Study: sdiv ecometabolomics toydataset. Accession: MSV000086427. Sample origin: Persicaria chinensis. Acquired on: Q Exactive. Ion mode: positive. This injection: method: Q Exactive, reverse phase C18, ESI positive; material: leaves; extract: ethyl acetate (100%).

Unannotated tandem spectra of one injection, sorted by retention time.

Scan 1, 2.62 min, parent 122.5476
BIG PEAKS [> 30 %] | 88.024	79.019
MID-SIZE PEAKS [5–30 %] | 81.018	70.013	56.966
SMALL PEAKS [≤ 5 %] | 97.029	65.995

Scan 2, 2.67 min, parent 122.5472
BIG PEAKS [> 30 %] | 88.024	79.018
MID-SIZE PEAKS [5–30 %] | 81.018	70.013	56.966
SMALL PEAKS [≤ 5 %] | 97.029	65.994	61.008

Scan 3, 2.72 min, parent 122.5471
BIG PEAKS [> 30 %] | 88.024	79.018
MID-SIZE PEAKS [5–30 %] | 81.018	70.013	56.966
SMALL PEAKS [≤ 5 %] | 97.029	65.994	61.008

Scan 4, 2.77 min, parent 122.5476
BIG PEAKS [> 30 %] | 88.024	79.019
MID-SIZE PEAKS [5–30 %] | 81.018	70.013	56.966
SMALL PEAKS [≤ 5 %] | 97.029	65.994	61.008

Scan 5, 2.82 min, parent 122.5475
BIG PEAKS [> 30 %] | 88.024	79.019
MID-SIZE PEAKS [5–30 %] | 81.018	70.013	56.966
SMALL PEAKS [≤ 5 %] | 97.029	65.994	61.008

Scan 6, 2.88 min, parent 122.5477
BIG PEAKS [> 30 %] | 88.024	79.019
MID-SIZE PEAKS [5–30 %] | 81.018	70.013	56.966
SMALL PEAKS [≤ 5 %] | 97.029	65.994	61.008

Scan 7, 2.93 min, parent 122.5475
BIG PEAKS [> 30 %] | 88.024	79.019
MID-SIZE PEAKS [5–30 %] | 81.018	70.013	56.966
SMALL PEAKS [≤ 5 %] | 97.029	85.019	61.008

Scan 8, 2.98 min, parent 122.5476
BIG PEAKS [> 30 %] | 88.024	79.019
MID-SIZE PEAKS [5–30 %] | 81.018	70.013	56.966
SMALL PEAKS [≤ 5 %] | 97.029	85.019	65.994	61.008

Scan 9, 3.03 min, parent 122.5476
BIG PEAKS [> 30 %] | 88.024	79.019
MID-SIZE PEAKS [5–30 %] | 81.018	70.013	56.966
SMALL PEAKS [≤ 5 %] | 97.029	65.994	61.008

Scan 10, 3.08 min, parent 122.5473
BIG PEAKS [> 30 %] | 88.024	79.019
MID-SIZE PEAKS [5–30 %] | 81.018	70.014	56.966
SMALL PEAKS [≤ 5 %] | 97.029	65.995

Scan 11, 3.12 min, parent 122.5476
BIG PEAKS [> 30 %] | 88.024	79.019
MID-SIZE PEAKS [5–30 %] | 81.018	70.013	56.966
SMALL PEAKS [≤ 5 %] | 97.029	65.994	61.008

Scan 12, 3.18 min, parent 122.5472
BIG PEAKS [> 30 %] | 88.024	79.019
MID-SIZE PEAKS [5–30 %] | 81.018	70.013	56.966
SMALL PEAKS [≤ 5 %] | 97.029	85.019	65.994

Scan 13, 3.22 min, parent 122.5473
BIG PEAKS [> 30 %] | 88.024	79.019
MID-SIZE PEAKS [5–30 %] | 81.018	70.013	56.966
SMALL PEAKS [≤ 5 %] | 97.029	61.008

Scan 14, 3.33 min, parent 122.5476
BIG PEAKS [> 30 %] | 88.024	79.019
MID-SIZE PEAKS [5–30 %] | 81.018	70.013	56.966
SMALL PEAKS [≤ 5 %] | 97.029	65.995	61.008

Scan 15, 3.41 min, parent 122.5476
BIG PEAKS [> 30 %] | 88.024	79.019
MID-SIZE PEAKS [5–30 %] | 81.018	70.013	56.966
SMALL PEAKS [≤ 5 %] | 97.029	65.994	61.008

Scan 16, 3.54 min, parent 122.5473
BIG PEAKS [> 30 %] | 88.024	79.018
MID-SIZE PEAKS [5–30 %] | 81.018	70.013	56.966
SMALL PEAKS [≤ 5 %] | 97.029	65.994	61.008

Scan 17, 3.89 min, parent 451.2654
BIG PEAKS [> 30 %] | 451.265	405.223	364.221	323.181	213.073
MID-SIZE PEAKS [5–30 %] | 433.253	381.223	363.213	324.190	283.151	269.134	255.119	227.089	200.065	183.062	157.046	141.052	127.036	111.042	109.026	83.011
SMALL PEAKS [≤ 5 %] | 80.023

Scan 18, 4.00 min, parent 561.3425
BIG PEAKS [> 30 %] | 561.343
MID-SIZE PEAKS [5–30 %] | 429.264	345.205	313.178	245.117
SMALL PEAKS [≤ 5 %] | 529.316	513.318	472.918	445.256	361.202	329.174	301.871	277.144	275.164	261.148	245.154	229.123	219.102	193.086	177.091	168.160	161.059

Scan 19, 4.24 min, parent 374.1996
BIG PEAKS [> 30 %] | 351.184	333.173	315.162
MID-SIZE PEAKS [5–30 %] | 356.190	333.136	56.966
SMALL PEAKS [≤ 5 %] | 326.871	313.147	263.095	241.111	133.101	128.986	122.068	121.065	110.976

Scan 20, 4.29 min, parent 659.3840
BIG PEAKS [> 30 %] | 349.169	331.158	297.138	291.127	279.127
MID-SIZE PEAKS [5–30 %] | 367.180	309.138	295.123	277.112	269.107	261.117	259.122	257.107	243.091	241.112	239.096	231.090	229.074	225.081	213.080	56.966
SMALL PEAKS [≤ 5 %] | 217.075

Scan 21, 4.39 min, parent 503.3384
BIG PEAKS [> 30 %] | 503.344	485.328	467.319	165.128	159.118	149.133	147.117	147.081	145.102	143.086	135.117	133.102	123.118	121.102	119.086	109.102	107.086	105.071	95.086	93.071	81.071	79.055

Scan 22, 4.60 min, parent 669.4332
BIG PEAKS [> 30 %] | 357.202	228.110	62.983
MID-SIZE PEAKS [5–30 %] | 339.191	269.113	257.113	245.112	227.101	173.055	131.008	116.993	103.985	77.970
SMALL PEAKS [≤ 5 %] | 635.752	303.680	243.095	219.878	196.876	187.071	145.024	132.016	76.901

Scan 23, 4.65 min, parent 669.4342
BIG PEAKS [> 30 %] | 357.202	229.082	62.983
MID-SIZE PEAKS [5–30 %] | 339.192	217.081
SMALL PEAKS [≤ 5 %] | 616.894	382.428	382.388	382.348	257.113	209.764	159.040	116.993	103.985	93.884	81.947	69.071

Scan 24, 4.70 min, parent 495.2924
BIG PEAKS [> 30 %] | 495.287	407.203	367.172
MID-SIZE PEAKS [5–30 %] | 477.279	255.083	183.063
SMALL PEAKS [≤ 5 %] | 478.285	379.206	377.191	366.198	355.171	326.168	311.145	247.129	242.075	199.058	139.036	125.020	80.024

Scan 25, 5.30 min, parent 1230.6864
BIG PEAKS [> 30 %] | 469.317	331.175	217.107	129.055	111.045
MID-SIZE PEAKS [5–30 %] | 685.414	487.325	451.305	382.354	237.221	215.091	213.112	199.097	85.029
SMALL PEAKS [≤ 5 %] | 382.396	219.211	211.096	135.116	127.039	121.102	101.060	97.029

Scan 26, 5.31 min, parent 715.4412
BIG PEAKS [> 30 %] | 715.440	557.349
MID-SIZE PEAKS [5–30 %] | 681.440	669.396	611.399	573.341	451.666	382.426	382.381	382.340	266.807	263.125	207.100
SMALL PEAKS [≤ 5 %] | 461.248	377.652

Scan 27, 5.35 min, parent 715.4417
BIG PEAKS [> 30 %] | 715.441	669.398	557.347
MID-SIZE PEAKS [5–30 %] | 697.423	681.436	589.336	573.337	527.301	487.268	463.268	447.237	445.255	382.388	382.344	335.150	211.059
SMALL PEAKS [≤ 5 %] | 555.332	382.429	249.885	176.788	161.055	133.924

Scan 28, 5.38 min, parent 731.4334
BIG PEAKS [> 30 %] | 731.431	685.392	573.339	527.298	487.266	447.234
MID-SIZE PEAKS [5–30 %] | 697.425	645.363	605.328	555.329	503.298	501.280	463.266	445.257	435.236	423.235	335.146	279.120	207.099	138.028
SMALL PEAKS [≤ 5 %] | 475.268	461.248

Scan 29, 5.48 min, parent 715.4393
BIG PEAKS [> 30 %] | 715.441
MID-SIZE PEAKS [5–30 %] | 697.422	629.365	597.374	571.352	557.342	527.302	469.285	441.218	130.962	115.101	93.874

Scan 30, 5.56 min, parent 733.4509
BIG PEAKS [> 30 %] | 733.446	575.359	487.267	463.267
MID-SIZE PEAKS [5–30 %] | 699.444	687.406	645.361	629.405	557.341	541.315	447.234	446.264	407.241	335.219	335.147	263.126	211.058	207.100	138.029
SMALL PEAKS [≤ 5 %] | 605.332	445.258	435.233

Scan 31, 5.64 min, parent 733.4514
BIG PEAKS [> 30 %] | 733.447	447.238
MID-SIZE PEAKS [5–30 %] | 699.446	687.403	645.356	628.323	587.333	575.359	536.188	487.266	437.249	396.441	309.045	166.172	138.028	86.987	74.943

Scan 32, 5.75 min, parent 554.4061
BIG PEAKS [> 30 %] | 429.320	197.118
MID-SIZE PEAKS [5–30 %] | 382.454	382.394	382.350	284.948	93.070
SMALL PEAKS [≤ 5 %] | 403.477	221.767	88.039

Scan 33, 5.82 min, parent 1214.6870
BIG PEAKS [> 30 %] | 469.315	315.179	217.106	129.055	111.044
MID-SIZE PEAKS [5–30 %] | 483.329	382.321	301.164	237.221	215.091	199.096	195.102	97.029	85.029
SMALL PEAKS [≤ 5 %] | 685.411	382.363	297.169	231.122	181.086	127.039	121.101	109.101

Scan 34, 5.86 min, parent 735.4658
BIG PEAKS [> 30 %] | 735.462	647.373
MID-SIZE PEAKS [5–30 %] | 607.341	589.376	575.613	575.350	487.265	463.260	447.234	445.253	398.473	328.124	92.003
SMALL PEAKS [≤ 5 %] | 470.686	369.831	306.249	216.838	162.146	94.967

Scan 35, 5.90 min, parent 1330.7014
BIG PEAKS [> 30 %] | 315.181	217.107	195.101	129.055	111.044
MID-SIZE PEAKS [5–30 %] | 469.315	382.339	382.292	237.221	215.092	199.097	127.039
SMALL PEAKS [≤ 5 %] | 1222.092	598.913	382.181	381.264	299.744	297.170	247.779	233.100	97.029

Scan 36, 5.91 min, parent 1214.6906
BIG PEAKS [> 30 %] | 315.179	217.107	129.055	111.044
MID-SIZE PEAKS [5–30 %] | 685.417	483.333	469.316	301.166	237.221	231.122	215.091	199.097	195.102	97.029	85.029
SMALL PEAKS [≤ 5 %] | 828.914	451.307	219.212	213.111	200.075	127.039

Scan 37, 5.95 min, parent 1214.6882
BIG PEAKS [> 30 %] | 315.180	217.107	129.055	111.044
MID-SIZE PEAKS [5–30 %] | 685.415	469.316	451.306	301.165	297.170	237.221	215.091	213.112	199.096	195.101	127.039	97.029	85.029
SMALL PEAKS [≤ 5 %] | 483.332	381.264	231.122	121.101	85.065

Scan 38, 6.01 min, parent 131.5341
BIG PEAKS [> 30 %] | 97.010	88.005
MID-SIZE PEAKS [5–30 %] | 116.973	115.965
SMALL PEAKS [≤ 5 %] | 111.021	106.016	100.016	87.005	79.000

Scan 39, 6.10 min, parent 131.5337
BIG PEAKS [> 30 %] | 97.010	88.005
MID-SIZE PEAKS [5–30 %] | 115.964	111.021
SMALL PEAKS [≤ 5 %] | 116.972	106.015	100.015	87.005	79.000

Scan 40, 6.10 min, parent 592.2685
BIG PEAKS [> 30 %] | 592.268	459.219
MID-SIZE PEAKS [5–30 %] | 533.255	519.238	461.234	460.227
SMALL PEAKS [≤ 5 %] | 582.183	577.246	560.244	532.242	520.254	517.225	505.219	492.248	491.247	487.250	473.236	446.209	433.235	404.993	239.776	206.169

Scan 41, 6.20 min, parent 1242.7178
BIG PEAKS [> 30 %] | 483.328	315.178	231.122	129.054	111.044
MID-SIZE PEAKS [5–30 %] | 979.842	713.445	465.323	297.169	237.221	229.107	217.107	213.111	195.101	127.038
SMALL PEAKS [≤ 5 %] | 281.029	198.902

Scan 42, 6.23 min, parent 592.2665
BIG PEAKS [> 30 %] | 592.266	459.216
MID-SIZE PEAKS [5–30 %] | 533.254	519.236	461.232	460.222
SMALL PEAKS [≤ 5 %] | 577.244	560.238	533.337	532.244	517.222	505.219	492.251	491.242	487.251	473.234	433.238	412.364	237.222	121.101	93.070	67.055

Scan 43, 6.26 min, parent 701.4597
BIG PEAKS [> 30 %] | 701.459	613.371
MID-SIZE PEAKS [5–30 %] | 683.449	655.414	615.383	595.357	543.334	503.298	463.266	382.375	382.331	375.177	351.177	335.218	333.203	303.156	247.130	223.130	211.058	209.114	139.037	138.029

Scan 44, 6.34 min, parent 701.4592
BIG PEAKS [> 30 %] | 701.458	655.417	573.338	527.298	487.265	447.233
MID-SIZE PEAKS [5–30 %] | 615.383	613.370	575.354	555.326	503.299	423.231	335.146	333.203	263.125	207.099
SMALL PEAKS [≤ 5 %] | 683.441	541.619	499.590	445.257	435.236	407.239

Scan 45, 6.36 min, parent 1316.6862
BIG PEAKS [> 30 %] | 483.333	315.180	195.102	111.044
MID-SIZE PEAKS [5–30 %] | 382.299	297.169	237.222	229.107
SMALL PEAKS [≤ 5 %] | 1141.692	496.815	465.319	382.341	382.256	381.261	213.111	211.095	135.117	129.054	127.039	121.101	97.029	95.086

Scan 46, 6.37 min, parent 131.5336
BIG PEAKS [> 30 %] | 97.010	88.005
MID-SIZE PEAKS [5–30 %] | 115.965	111.021
SMALL PEAKS [≤ 5 %] | 116.973	106.015	100.015	87.005	79.000

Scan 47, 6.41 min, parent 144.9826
BIG PEAKS [> 30 %] | 121.967	100.113
MID-SIZE PEAKS [5–30 %] | 144.982	62.930
SMALL PEAKS [≤ 5 %] | 103.956	100.076	72.082	55.055

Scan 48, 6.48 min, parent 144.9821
BIG PEAKS [> 30 %] | 121.966	100.112
MID-SIZE PEAKS [5–30 %] | 144.982	62.930
SMALL PEAKS [≤ 5 %] | 128.143	103.956	100.076	80.940	72.081	55.055

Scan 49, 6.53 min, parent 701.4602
BIG PEAKS [> 30 %] | 701.460	543.365
MID-SIZE PEAKS [5–30 %] | 667.455	655.419	541.349	382.398	382.355	382.310
SMALL PEAKS [≤ 5 %] | 597.409	555.363	274.847	207.099	126.012	102.997	95.086

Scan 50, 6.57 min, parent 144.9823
BIG PEAKS [> 30 %] | 121.966	100.113
MID-SIZE PEAKS [5–30 %] | 144.982	62.930
SMALL PEAKS [≤ 5 %] | 103.956	100.076	72.082

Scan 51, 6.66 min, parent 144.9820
BIG PEAKS [> 30 %] | 121.966	100.112
MID-SIZE PEAKS [5–30 %] | 144.982	62.930
SMALL PEAKS [≤ 5 %] | 103.956	100.076	80.940	72.081

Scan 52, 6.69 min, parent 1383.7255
BIG PEAKS [> 30 %] | 331.174	111.044
MID-SIZE PEAKS [5–30 %] | 469.315	329.160	217.107	213.112	211.096	199.097	129.054
SMALL PEAKS [≤ 5 %] | 547.272	382.331	382.286	381.260	330.160	287.150	237.220	231.122	229.107	215.092	127.039	101.060	97.029

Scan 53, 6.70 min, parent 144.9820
BIG PEAKS [> 30 %] | 121.966	100.112
MID-SIZE PEAKS [5–30 %] | 144.982	62.930
SMALL PEAKS [≤ 5 %] | 103.956	100.076	72.081

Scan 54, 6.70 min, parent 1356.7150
BIG PEAKS [> 30 %] | 331.174	111.044
MID-SIZE PEAKS [5–30 %] | 469.315	317.159	315.179	217.106	213.112	211.097	199.096	129.054
SMALL PEAKS [≤ 5 %] | 928.711	547.273	482.060	451.304	331.136	329.159	237.220	229.107	215.091	132.997	127.039	101.060

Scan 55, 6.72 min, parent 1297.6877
BIG PEAKS [> 30 %] | 315.180	111.044
MID-SIZE PEAKS [5–30 %] | 469.316	451.306	301.164	297.169	237.221	215.091	213.112	195.101	127.039
SMALL PEAKS [≤ 5 %] | 658.372	487.326	483.332	382.341	382.295	381.262	363.254	181.085	135.117	121.101	97.029

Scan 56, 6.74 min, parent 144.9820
BIG PEAKS [> 30 %] | 121.966	100.112
MID-SIZE PEAKS [5–30 %] | 144.982	62.930
SMALL PEAKS [≤ 5 %] | 103.956	80.940	72.081

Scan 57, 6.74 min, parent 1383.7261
BIG PEAKS [> 30 %] | 331.175	111.044
MID-SIZE PEAKS [5–30 %] | 469.317	386.013	317.159	217.107	213.112	211.096	199.096	129.055
SMALL PEAKS [≤ 5 %] | 738.127	385.961	289.953	246.886	237.219	160.844	105.980

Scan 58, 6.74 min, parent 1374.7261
BIG PEAKS [> 30 %] | 331.175	111.044
MID-SIZE PEAKS [5–30 %] | 547.274	469.315	237.221	217.107	215.091	213.111	211.096	199.096	129.055	127.039
SMALL PEAKS [≤ 5 %] | 487.328	451.303	382.343	382.299	287.149	231.122	219.211	197.079	167.070	101.060

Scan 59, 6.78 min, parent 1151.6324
BIG PEAKS [> 30 %] | 315.180	195.101	111.044
MID-SIZE PEAKS [5–30 %] | 469.316	301.162	297.169	237.221	215.092	213.111	127.039	85.065	83.050
SMALL PEAKS [≤ 5 %] | 451.307	382.410	382.366	382.324	381.264	129.054	107.086	97.028	81.071	81.034

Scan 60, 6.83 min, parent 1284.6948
BIG PEAKS [> 30 %] | 483.331	315.180	195.102	111.044
MID-SIZE PEAKS [5–30 %] | 501.341	381.264	297.170	237.222	229.107	127.039
SMALL PEAKS [≤ 5 %] | 465.319	459.224	382.332	382.288	213.113	139.113	135.117	129.055	121.101	97.029	95.086	93.071

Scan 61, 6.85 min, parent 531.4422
BIG PEAKS [> 30 %] | 513.432	382.354	277.217	259.206	161.132	149.133	147.117	135.117	133.101	121.102	119.086	107.086	105.071	95.086	93.071	83.086	81.071	79.055	69.071
MID-SIZE PEAKS [5–30 %] | 159.117	131.086	67.055

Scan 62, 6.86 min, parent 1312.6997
BIG PEAKS [> 30 %] | 315.180	195.101	111.044
MID-SIZE PEAKS [5–30 %] | 1312.700	484.333	483.330	382.346	382.302	382.261	316.183	297.168	287.148	229.107	217.107	213.112	129.055
SMALL PEAKS [≤ 5 %] | 1087.510	301.166	237.221	127.039	112.048	97.028

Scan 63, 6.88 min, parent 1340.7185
BIG PEAKS [> 30 %] | 315.181	195.102	111.044
MID-SIZE PEAKS [5–30 %] | 1340.709	1183.866	723.843	469.314	354.807	337.124	301.164	297.169	287.148	280.004	243.036	237.221	215.092	181.085
